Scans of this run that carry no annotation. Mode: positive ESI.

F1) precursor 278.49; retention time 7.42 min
[149.17,1063]
[151.21,1166]
[166.25,3530]
[170.10,1064]
[173.54,327]
[201.25,2595]
[214.13,1808]
[219.27,9999]
[237.17,399]
[278.49,4272]

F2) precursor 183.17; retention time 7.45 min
[53.40,343]
[54.29,323]
[57.00,2206]
[59.99,1282]
[73.01,1400]
[91.04,879]
[98.07,420]
[101.06,1144]
[114.08,9999]
[119.09,5292]
[123.20,357]
[132.10,1931]
[142.10,1186]
[142.12,2690]
[155.14,853]
[160.13,600]
[173.54,775]
[183.37,1124]

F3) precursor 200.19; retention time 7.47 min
[55.99,5214]
[73.01,853]
[74.17,359]
[91.04,717]
[97.06,904]
[108.06,511]
[114.08,544]
[115.09,9999]
[126.09,642]
[129.08,1278]
[136.08,2352]
[138.12,4223]
[154.11,1769]
[159.12,2810]
[173.55,651]
[177.15,1667]
[200.19,583]
[200.38,390]

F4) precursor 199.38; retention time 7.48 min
[55.11,665]
[55.99,4787]
[72.12,1001]
[73.01,756]
[74.17,8734]
[91.04,1012]
[97.06,2464]
[100.17,1715]
[108.06,891]
[115.09,9999]
[136.08,3769]
[138.12,1473]
[154.11,1133]
[158.31,664]
[159.12,3755]
[173.54,530]
[177.15,645]
[199.38,2500]

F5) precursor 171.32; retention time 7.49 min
[55.11,2314]
[57.13,303]
[70.13,512]
[72.12,8842]
[83.17,1910]
[89.16,6435]
[130.22,355]
[130.29,720]
[149.12,617]
[171.32,9999]

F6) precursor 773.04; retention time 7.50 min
[127.41,904]
[133.46,897]
[154.99,876]
[167.22,2376]
[173.54,1922]
[173.55,7021]
[221.30,1250]
[222.54,1031]
[225.27,4829]
[236.25,1083]
[239.33,9999]
[250.96,917]
[276.87,1067]
[282.01,977]
[295.39,4189]
[299.36,3652]
[369.49,2021]
[559.28,1045]

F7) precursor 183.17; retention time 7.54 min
[57.00,1132]
[59.99,1886]
[73.01,1874]
[91.04,707]
[101.21,778]
[114.08,9999]
[119.09,6996]
[120.08,420]
[132.10,4929]
[142.10,1010]
[142.12,5727]
[155.14,4174]
[160.13,1351]
[173.54,948]
[173.55,831]
[183.17,826]
[183.28,461]
[183.37,1994]

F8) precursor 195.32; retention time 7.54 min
[67.12,785]
[72.01,1366]
[73.01,3344]
[89.15,9291]
[91.04,1993]
[110.07,1001]
[110.18,688]
[113.08,909]
[114.08,9999]
[132.10,2118]
[133.22,2007]
[136.18,895]
[138.20,4814]
[150.45,627]
[155.14,828]
[173.55,1011]
[195.28,8222]
[195.31,3515]

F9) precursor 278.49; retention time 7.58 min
[59.11,310]
[112.15,304]
[149.17,1184]
[151.21,1994]
[166.25,4231]
[170.10,1373]
[173.22,312]
[173.54,654]
[201.25,3120]
[204.14,303]
[214.13,2732]
[215.14,545]
[219.27,9999]
[237.17,718]
[278.49,5834]

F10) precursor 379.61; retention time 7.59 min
[69.10,451]
[71.16,387]
[83.89,345]
[87.13,367]
[89.77,334]
[103.12,337]
[104.20,334]
[105.14,556]
[132.68,337]
[150.80,365]
[173.55,585]
[213.80,345]
[232.31,7392]
[233.31,650]
[238.67,337]
[250.33,9999]
[251.34,1344]
[341.79,334]

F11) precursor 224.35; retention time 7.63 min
[58.12,1548]
[60.14,862]
[73.01,871]
[79.13,1885]
[91.14,1123]
[93.16,6342]
[95.14,580]
[114.08,7284]
[119.17,577]
[121.18,2815]
[132.11,3484]
[142.10,2345]
[155.14,2254]
[156.13,646]
[160.13,3149]
[165.22,4338]
[183.17,2076]
[224.35,9999]

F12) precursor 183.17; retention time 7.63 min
[57.00,1857]
[59.99,1302]
[73.01,1025]
[91.04,897]
[98.07,656]
[101.06,1498]
[101.21,408]
[114.08,9999]
[119.09,4992]
[123.20,547]
[132.10,1522]
[142.10,1572]
[142.12,2171]
[155.14,826]
[160.13,888]
[173.54,679]
[183.28,411]
[183.37,838]

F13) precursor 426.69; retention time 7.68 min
[71.16,1457]
[73.57,546]
[85.19,1521]
[89.15,526]
[101.16,2151]
[110.05,536]
[111.15,1455]
[129.18,1637]
[146.85,682]
[147.21,864]
[173.54,1998]
[184.50,533]
[215.34,9999]
[216.35,1023]
[259.41,869]
[269.48,1263]
[316.46,548]
[391.62,1437]

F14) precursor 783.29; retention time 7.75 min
[89.15,3950]
[89.15,870]
[89.16,596]
[113.00,650]
[115.68,741]
[128.03,583]
[130.19,656]
[131.24,2137]
[133.22,2724]
[173.54,9999]
[177.29,868]
[206.79,763]
[228.48,887]
[234.45,906]
[622.57,1296]
[692.27,1028]
[766.24,1772]
[783.29,4277]

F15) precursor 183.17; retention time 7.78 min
[57.00,1826]
[59.99,1391]
[73.01,1161]
[91.04,698]
[98.07,762]
[101.06,1540]
[101.21,718]
[114.08,9999]
[119.09,4917]
[132.10,1543]
[142.10,1483]
[142.12,2384]
[146.85,341]
[155.14,771]
[160.13,858]
[173.54,608]
[183.28,487]
[183.37,1144]

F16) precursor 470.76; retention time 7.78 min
[88.62,445]
[97.20,468]
[119.37,389]
[129.99,388]
[146.96,410]
[173.54,3269]
[173.55,1073]
[205.39,431]
[215.34,9999]
[216.35,738]
[259.41,1127]
[279.96,406]
[303.48,848]
[334.63,479]
[435.69,1936]
[453.72,491]
[454.73,424]
[470.76,537]

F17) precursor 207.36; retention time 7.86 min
[55.11,1011]
[57.13,2273]
[85.04,9999]
[89.15,4387]
[103.07,1899]
[121.10,733]
[126.11,2229]
[133.22,513]
[144.14,2168]
[151.25,474]
[162.17,593]
[167.18,817]
[173.54,1611]
[207.38,743]

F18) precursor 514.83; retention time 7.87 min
[89.15,447]
[101.70,340]
[133.22,679]
[149.21,325]
[173.54,654]
[173.55,2125]
[173.98,383]
[215.34,9999]
[216.35,1518]
[259.41,1115]
[273.74,318]
[303.48,1322]
[347.55,954]
[479.76,2417]
[480.76,960]
[497.79,694]
[504.93,374]
[514.83,641]

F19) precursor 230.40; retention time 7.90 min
[55.11,864]
[57.13,583]
[67.12,801]
[69.14,1761]
[81.15,975]
[83.17,1413]
[93.16,1114]
[97.16,727]
[107.19,868]
[128.13,914]
[146.85,533]
[149.28,2250]
[166.32,3100]
[167.31,1185]
[173.54,773]
[184.35,1045]
[194.35,1537]
[212.37,9999]

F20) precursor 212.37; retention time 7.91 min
[55.11,2790]
[57.13,1175]
[67.12,1987]
[69.14,3005]
[81.15,2522]
[83.17,3149]
[85.04,828]
[89.04,516]
[93.16,2484]
[107.19,1833]
[109.21,1294]
[149.28,3698]
[166.32,5244]
[167.31,1283]
[171.32,3049]
[173.54,1726]
[184.35,1199]
[212.37,9999]

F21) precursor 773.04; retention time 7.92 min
[111.96,660]
[126.15,718]
[151.23,879]
[167.22,2561]
[167.87,724]
[173.54,9999]
[173.55,1758]
[218.07,772]
[223.88,815]
[225.27,3408]
[239.33,7109]
[240.33,1388]
[267.12,844]
[272.95,800]
[295.39,1131]
[299.36,3115]
[369.49,2206]
[647.96,1197]

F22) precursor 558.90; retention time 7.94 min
[89.15,665]
[133.22,609]
[173.54,2109]
[197.31,311]
[215.34,9999]
[216.35,1278]
[259.41,1438]
[260.41,441]
[303.48,1470]
[304.49,488]
[347.55,618]
[523.83,1721]
[524.84,724]
[541.86,969]
[542.86,449]
[558.90,913]

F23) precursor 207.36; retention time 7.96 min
[55.11,1274]
[57.13,1891]
[59.13,378]
[70.30,323]
[72.30,305]
[85.04,9999]
[89.15,3718]
[103.07,2505]
[121.10,969]
[126.11,2386]
[133.22,602]
[144.14,1813]
[151.25,575]
[162.17,532]
[167.18,1295]
[173.54,1827]
[185.14,368]
[207.38,646]

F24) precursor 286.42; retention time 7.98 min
[158.21,9999]
[173.55,315]
[212.27,1712]
[214.32,554]
[230.30,5366]
[286.42,8036]

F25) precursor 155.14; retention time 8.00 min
[51.06,563]
[51.26,576]
[54.09,628]
[55.11,1157]
[73.01,3296]
[73.15,5424]
[79.08,557]
[83.90,615]
[86.59,614]
[87.42,612]
[91.04,2534]
[111.56,576]
[114.08,2170]
[114.20,2744]
[132.10,2066]
[134.32,642]
[155.14,1387]
[155.31,9999]

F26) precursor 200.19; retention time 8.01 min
[55.99,6235]
[73.01,1137]
[75.17,552]
[91.04,534]
[97.06,863]
[108.06,619]
[115.09,9999]
[118.08,738]
[126.09,636]
[129.08,785]
[136.08,2430]
[138.12,5497]
[149.12,556]
[154.11,1798]
[159.12,3593]
[173.54,777]
[177.15,2322]
[200.19,1081]

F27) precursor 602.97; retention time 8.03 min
[89.15,1164]
[125.22,361]
[132.39,335]
[133.22,1033]
[173.54,3117]
[215.34,9999]
[216.35,898]
[259.41,1710]
[303.48,1472]
[381.32,430]
[385.65,350]
[391.62,389]
[517.44,341]
[567.90,1931]
[568.91,478]
[585.93,801]
[587.07,406]
[602.97,1909]

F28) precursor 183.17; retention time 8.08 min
[57.00,1813]
[59.99,1584]
[73.01,1889]
[91.04,925]
[95.15,723]
[101.06,614]
[101.21,607]
[114.08,9999]
[119.09,8461]
[132.10,6181]
[142.10,1339]
[142.12,6376]
[155.14,4736]
[160.13,1853]
[173.54,2824]
[173.55,2267]
[183.17,1009]
[183.37,1179]

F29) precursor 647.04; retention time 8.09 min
[89.15,1697]
[97.20,563]
[125.22,498]
[133.22,775]
[173.55,1394]
[215.34,9999]
[216.35,1039]
[234.69,480]
[247.18,473]
[259.41,1732]
[303.48,1426]
[340.23,497]
[347.55,834]
[383.66,536]
[611.97,1792]
[612.97,632]
[630.00,845]
[647.04,2722]

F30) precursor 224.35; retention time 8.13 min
[57.00,583]
[58.12,1366]
[60.14,906]
[73.01,760]
[79.13,1914]
[91.14,1104]
[93.16,6523]
[95.14,605]
[114.08,7529]
[121.18,2600]
[132.11,3276]
[142.10,2450]
[155.14,2654]
[160.13,3838]
[165.22,4143]
[183.17,2700]
[201.17,568]
[224.35,9999]

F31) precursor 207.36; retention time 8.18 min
[55.11,876]
[57.13,1623]
[85.04,9999]
[89.15,2751]
[103.07,1571]
[121.10,779]
[126.11,2180]
[133.22,437]
[144.14,2558]
[151.18,1625]
[167.18,1157]
[173.54,1064]
[207.34,381]
[207.38,547]

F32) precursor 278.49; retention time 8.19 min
[146.85,307]
[149.17,997]
[151.21,1423]
[166.25,2778]
[170.10,975]
[173.54,442]
[201.25,3244]
[214.13,2178]
[219.27,9999]
[237.17,592]
[278.49,3820]

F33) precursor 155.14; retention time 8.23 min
[55.11,1208]
[57.57,618]
[60.38,694]
[66.96,582]
[72.86,743]
[73.01,2269]
[73.15,5058]
[77.29,659]
[80.90,641]
[87.61,646]
[91.04,1774]
[114.08,3523]
[114.20,5214]
[117.05,617]
[132.10,1907]
[139.09,638]
[155.14,1869]
[155.31,9999]

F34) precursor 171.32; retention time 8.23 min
[55.11,2367]
[55.99,229]
[57.13,503]
[61.46,263]
[61.88,259]
[70.13,606]
[72.12,7514]
[83.17,2178]
[89.16,6015]
[90.03,316]
[130.22,713]
[130.29,1212]
[131.10,848]
[144.56,251]
[146.84,241]
[146.85,297]
[149.12,337]
[171.32,9999]

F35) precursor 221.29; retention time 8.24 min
[59.03,365]
[72.69,329]
[75.98,301]
[80.27,358]
[92.37,322]
[100.38,307]
[138.12,374]
[140.06,331]
[145.75,371]
[150.19,536]
[162.21,335]
[173.54,431]
[173.55,1015]
[177.22,2308]
[192.80,353]
[221.29,9999]
[221.37,526]
[221.41,872]

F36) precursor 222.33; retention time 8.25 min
[58.12,4980]
[91.14,3205]
[112.08,2347]
[113.08,940]
[118.16,1214]
[119.17,4287]
[130.11,801]
[135.18,3012]
[140.10,728]
[153.15,1069]
[158.13,1286]
[163.20,2300]
[173.54,1205]
[178.30,4228]
[181.17,864]
[222.30,1050]
[222.33,9999]
[222.40,726]

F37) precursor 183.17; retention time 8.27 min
[57.00,1659]
[59.99,1986]
[73.01,2529]
[76.31,462]
[91.04,1224]
[91.04,434]
[101.21,552]
[114.08,9999]
[119.09,8031]
[132.10,4133]
[135.60,434]
[142.10,901]
[142.12,6152]
[155.14,4145]
[160.13,1564]
[173.54,2978]
[183.17,838]
[183.37,1169]

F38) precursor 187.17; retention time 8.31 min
[55.11,1720]
[59.35,460]
[67.10,446]
[81.15,434]
[82.50,413]
[83.17,2688]
[88.11,9999]
[91.81,413]
[101.24,437]
[119.09,621]
[119.70,438]
[120.09,883]
[123.09,532]
[157.88,451]
[159.92,494]
[173.54,679]
[187.31,5561]
[187.41,583]

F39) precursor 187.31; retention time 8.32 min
[55.11,1505]
[56.87,442]
[69.66,345]
[83.17,2145]
[88.11,9999]
[113.90,462]
[120.09,867]
[146.20,882]
[146.85,627]
[173.54,770]
[187.31,4980]
[187.41,459]

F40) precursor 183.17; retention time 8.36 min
[57.00,1582]
[59.99,2062]
[73.01,2505]
[91.04,1378]
[95.18,640]
[101.06,716]
[101.20,509]
[101.21,635]
[114.08,9999]
[119.09,9530]
[132.11,4194]
[142.10,950]
[142.12,7446]
[155.14,4160]
[160.13,2230]
[173.55,2849]
[183.17,1175]
[183.37,1528]

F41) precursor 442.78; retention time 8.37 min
[66.11,515]
[72.19,545]
[104.38,450]
[114.04,478]
[115.19,980]
[115.36,517]
[117.21,9999]
[130.48,543]
[167.20,514]
[173.55,929]
[175.31,5214]
[233.41,2318]
[251.43,1752]
[274.55,474]
[277.48,508]
[361.45,488]
[425.73,7031]
[426.74,1355]

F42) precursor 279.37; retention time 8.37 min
[56.54,837]
[70.18,901]
[101.16,1571]
[105.31,1305]
[125.00,893]
[129.94,996]
[138.88,929]
[155.96,1013]
[163.89,832]
[173.54,9999]
[173.55,1926]
[199.19,857]
[216.60,868]
[219.27,3459]
[220.28,8197]
[232.16,866]
[242.06,865]
[259.98,945]

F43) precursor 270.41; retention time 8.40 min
[58.12,335]
[70.13,978]
[83.14,316]
[86.12,1174]
[126.19,2964]
[150.23,735]
[152.21,518]
[157.17,460]
[167.20,467]
[168.25,5746]
[196.26,4995]
[197.24,370]
[199.25,411]
[214.29,5917]
[224.37,357]
[252.38,2168]
[255.37,481]
[270.41,9999]

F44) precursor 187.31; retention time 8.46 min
[55.11,2092]
[60.05,503]
[83.17,2839]
[88.11,9999]
[105.15,368]
[119.09,360]
[120.09,762]
[123.57,320]
[146.20,384]
[146.85,400]
[173.55,528]
[187.31,5366]
[187.41,303]

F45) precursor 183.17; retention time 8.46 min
[57.00,1120]
[58.12,454]
[59.99,2197]
[73.01,2392]
[91.04,961]
[101.21,446]
[114.08,9999]
[119.09,7587]
[132.10,4260]
[142.10,927]
[142.12,6952]
[142.26,505]
[155.14,4248]
[160.13,1377]
[173.54,2578]
[183.17,866]
[183.37,1492]
[183.38,504]

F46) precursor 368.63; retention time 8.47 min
[101.16,9999]
[173.54,612]
[233.27,370]
[327.40,3923]
[328.41,1031]
[351.59,423]

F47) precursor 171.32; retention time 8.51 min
[55.11,2376]
[57.13,587]
[70.13,825]
[72.12,7719]
[83.17,1683]
[89.16,5375]
[108.06,321]
[109.08,237]
[130.22,501]
[130.29,817]
[131.10,615]
[171.32,9999]

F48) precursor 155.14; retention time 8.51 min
[50.18,509]
[55.11,1598]
[56.40,491]
[65.09,518]
[66.11,654]
[73.01,2085]
[73.15,4116]
[76.57,489]
[79.31,555]
[91.04,1669]
[91.84,537]
[114.08,2176]
[114.20,3496]
[120.25,611]
[136.32,532]
[155.14,787]
[155.31,9999]
[155.43,629]

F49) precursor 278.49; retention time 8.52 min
[57.13,329]
[146.85,368]
[149.17,1070]
[151.21,1489]
[166.25,2951]
[170.10,1433]
[173.54,693]
[201.25,3217]
[214.13,2060]
[219.27,9999]
[237.17,640]
[278.49,3874]

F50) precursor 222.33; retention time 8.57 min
[58.12,5092]
[59.13,602]
[91.14,2505]
[112.08,2472]
[118.16,984]
[119.17,4211]
[130.11,829]
[135.18,3034]
[140.10,669]
[149.21,668]
[153.15,1040]
[158.13,1612]
[163.20,2798]
[173.54,1136]
[178.30,4150]
[181.17,983]
[222.33,9999]
[222.37,596]

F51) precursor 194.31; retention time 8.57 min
[58.12,2270]
[62.75,280]
[71.01,563]
[71.03,655]
[89.06,403]
[107.16,1224]
[112.08,1595]
[112.10,720]
[130.11,283]
[135.18,9223]
[149.21,942]
[173.54,669]
[194.31,9999]

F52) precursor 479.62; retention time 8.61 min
[68.64,635]
[72.05,548]
[99.73,510]
[166.05,1073]
[173.54,2585]
[173.55,1443]
[192.11,538]
[207.20,1065]
[266.24,1260]
[289.28,1105]
[293.31,3276]
[311.34,9999]
[312.35,818]
[324.39,547]
[334.38,6576]
[335.39,1047]
[479.62,9735]

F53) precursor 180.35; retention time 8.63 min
[57.00,2812]
[57.02,6523]
[57.99,2389]
[73.01,1112]
[91.04,846]
[99.06,1952]
[114.08,9477]
[115.21,653]
[117.09,9999]
[121.16,649]
[125.37,641]
[127.82,610]
[132.11,1341]
[140.13,4499]
[144.85,623]
[173.54,1210]
[180.26,1279]
[180.35,3752]

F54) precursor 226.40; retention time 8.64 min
[55.11,2123]
[57.13,1305]
[67.12,1116]
[69.14,1611]
[81.15,2793]
[83.17,2585]
[93.16,1474]
[95.18,2522]
[97.20,1377]
[107.19,1680]
[117.09,1090]
[118.10,2009]
[121.22,1460]
[141.14,1488]
[163.31,2885]
[180.35,6137]
[181.34,1005]
[226.40,9999]

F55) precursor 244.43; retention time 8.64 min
[55.11,774]
[67.12,548]
[69.14,662]
[81.15,1080]
[83.17,1262]
[95.18,1101]
[97.20,848]
[107.19,819]
[121.22,652]
[163.31,1721]
[173.30,551]
[180.35,2934]
[181.34,652]
[198.38,684]
[208.38,2029]
[226.40,9999]

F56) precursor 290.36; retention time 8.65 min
[107.36,503]
[126.12,825]
[133.29,481]
[140.06,1055]
[146.85,501]
[151.14,871]
[151.27,994]
[163.18,1433]
[166.63,499]
[167.14,883]
[173.54,1337]
[218.68,476]
[221.15,722]
[249.29,689]
[265.31,2080]
[267.32,9999]
[290.36,2737]
[290.57,770]

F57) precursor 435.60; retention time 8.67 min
[71.13,668]
[167.14,390]
[249.29,392]
[265.31,679]
[267.32,9999]
[268.33,651]
[277.33,970]
[290.36,1852]
[308.34,1139]
[390.50,2961]
[391.50,409]
[402.58,349]
[403.58,495]
[435.60,9384]

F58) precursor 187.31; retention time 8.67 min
[55.11,1345]
[83.17,2754]
[88.11,9999]
[105.15,357]
[187.31,4865]

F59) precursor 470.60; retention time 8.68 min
[71.13,500]
[98.19,8319]
[104.14,3581]
[142.21,724]
[153.29,1495]
[173.54,2499]
[185.29,4765]
[186.30,9999]
[186.43,625]
[187.31,689]
[215.27,500]
[267.32,622]
[337.41,948]
[346.48,558]
[401.58,5288]
[402.58,1139]
[434.59,1199]
[470.60,584]

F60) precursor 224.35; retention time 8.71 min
[57.00,593]
[58.12,1473]
[60.14,1050]
[73.01,712]
[79.13,1966]
[91.14,1193]
[93.16,6537]
[114.08,7485]
[119.17,576]
[121.19,2445]
[132.11,3088]
[142.10,2549]
[155.14,3154]
[156.13,516]
[160.13,3427]
[165.22,4016]
[183.17,2788]
[224.35,9999]

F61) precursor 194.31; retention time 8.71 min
[58.12,2036]
[71.01,433]
[71.03,489]
[89.04,493]
[89.06,616]
[107.16,1276]
[112.08,1450]
[112.10,967]
[130.15,475]
[135.18,9999]
[149.21,1295]
[173.54,622]
[194.31,9882]

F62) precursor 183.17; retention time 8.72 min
[57.00,1095]
[59.99,2505]
[73.01,1975]
[83.17,491]
[91.04,800]
[92.76,531]
[101.09,484]
[114.08,9999]
[119.09,7353]
[132.10,4265]
[142.10,895]
[142.12,7255]
[155.14,4731]
[160.13,1369]
[173.54,1321]
[183.17,1139]
[183.17,471]
[183.37,893]

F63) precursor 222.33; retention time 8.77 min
[58.12,4189]
[59.13,731]
[91.14,2717]
[112.08,2313]
[118.16,822]
[119.17,4660]
[130.11,1155]
[135.18,3415]
[140.10,456]
[153.15,990]
[158.13,1143]
[163.20,2178]
[173.54,1132]
[173.55,495]
[178.30,4753]
[181.17,690]
[222.33,9999]
[222.41,577]

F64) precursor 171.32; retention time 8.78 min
[55.11,1950]
[57.13,440]
[70.13,641]
[72.12,7699]
[73.13,247]
[83.17,2090]
[89.16,5507]
[126.09,304]
[130.22,448]
[130.29,1095]
[149.12,536]
[171.32,9999]

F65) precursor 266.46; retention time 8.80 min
[57.13,427]
[59.68,508]
[69.93,499]
[73.25,443]
[87.13,9999]
[87.29,373]
[100.21,1224]
[108.81,386]
[109.43,368]
[125.52,394]
[137.66,404]
[151.05,389]
[156.94,426]
[173.34,486]
[173.55,1316]
[210.39,1515]
[225.42,6410]
[266.51,653]

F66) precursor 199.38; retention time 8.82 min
[55.11,581]
[55.99,1257]
[72.12,724]
[74.17,9999]
[83.17,862]
[100.17,2529]
[115.09,2131]
[136.08,576]
[138.12,1373]
[154.11,399]
[159.12,1015]
[177.15,356]
[199.38,3310]

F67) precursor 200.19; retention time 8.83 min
[55.99,7133]
[73.01,1057]
[74.17,1892]
[75.17,1207]
[97.06,1185]
[114.08,691]
[115.09,9999]
[118.08,894]
[126.09,865]
[136.08,2108]
[138.12,6284]
[149.12,879]
[154.11,1755]
[159.12,3696]
[177.15,1691]
[200.19,1155]
[200.34,614]
[200.38,1072]

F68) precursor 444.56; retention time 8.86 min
[71.16,1039]
[73.10,311]
[76.10,365]
[83.63,302]
[100.56,337]
[101.16,609]
[111.15,843]
[113.17,9999]
[114.18,486]
[129.18,1178]
[147.21,1265]
[173.55,1926]
[208.17,313]
[209.19,1372]
[269.48,933]
[319.34,303]
[427.80,396]

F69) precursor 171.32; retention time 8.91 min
[53.70,221]
[55.11,2507]
[57.20,222]
[62.59,223]
[63.28,220]
[70.13,816]
[72.12,7065]
[83.17,1572]
[89.16,5034]
[90.03,289]
[99.88,221]
[113.80,232]
[130.22,590]
[130.29,861]
[131.10,407]
[149.13,522]
[161.06,251]
[171.32,9999]

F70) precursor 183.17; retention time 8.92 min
[57.00,1680]
[59.99,1354]
[73.01,2002]
[91.04,1115]
[95.15,564]
[101.06,332]
[114.08,9999]
[119.09,5405]
[132.11,5190]
[142.10,783]
[142.12,4772]
[155.14,4748]
[160.13,1357]
[167.59,305]
[173.54,826]
[173.55,609]
[183.17,1284]
[183.37,713]

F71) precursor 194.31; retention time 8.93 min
[58.12,2029]
[71.01,632]
[71.03,829]
[107.16,1329]
[112.08,1366]
[112.10,707]
[119.20,356]
[130.15,652]
[135.18,9999]
[146.85,538]
[146.86,349]
[149.21,904]
[194.31,9330]

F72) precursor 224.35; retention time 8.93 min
[58.12,1216]
[60.14,775]
[73.01,683]
[79.13,1712]
[91.14,1168]
[93.16,5917]
[114.08,6762]
[119.17,534]
[121.18,2210]
[132.11,2846]
[142.10,2267]
[155.14,3081]
[156.13,727]
[160.13,3195]
[165.22,3933]
[183.17,2702]
[201.17,705]
[224.35,9999]

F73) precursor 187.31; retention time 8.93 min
[55.11,1442]
[83.17,2695]
[88.11,9999]
[120.09,400]
[187.31,4033]

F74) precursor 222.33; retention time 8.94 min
[58.12,5356]
[59.13,1037]
[91.14,3305]
[107.16,610]
[112.08,3518]
[118.16,1356]
[119.17,4763]
[130.11,720]
[135.18,3137]
[140.10,2470]
[146.85,702]
[158.13,1115]
[158.15,554]
[163.20,2261]
[178.30,4243]
[181.17,617]
[222.33,9999]
[222.41,760]

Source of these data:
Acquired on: Orbitrap ID-X
Sample: method: Orbitrap ID-X, positive mode, MS2; run type: blank
Title: DOM Interlab-LCMS 2021 - lab13
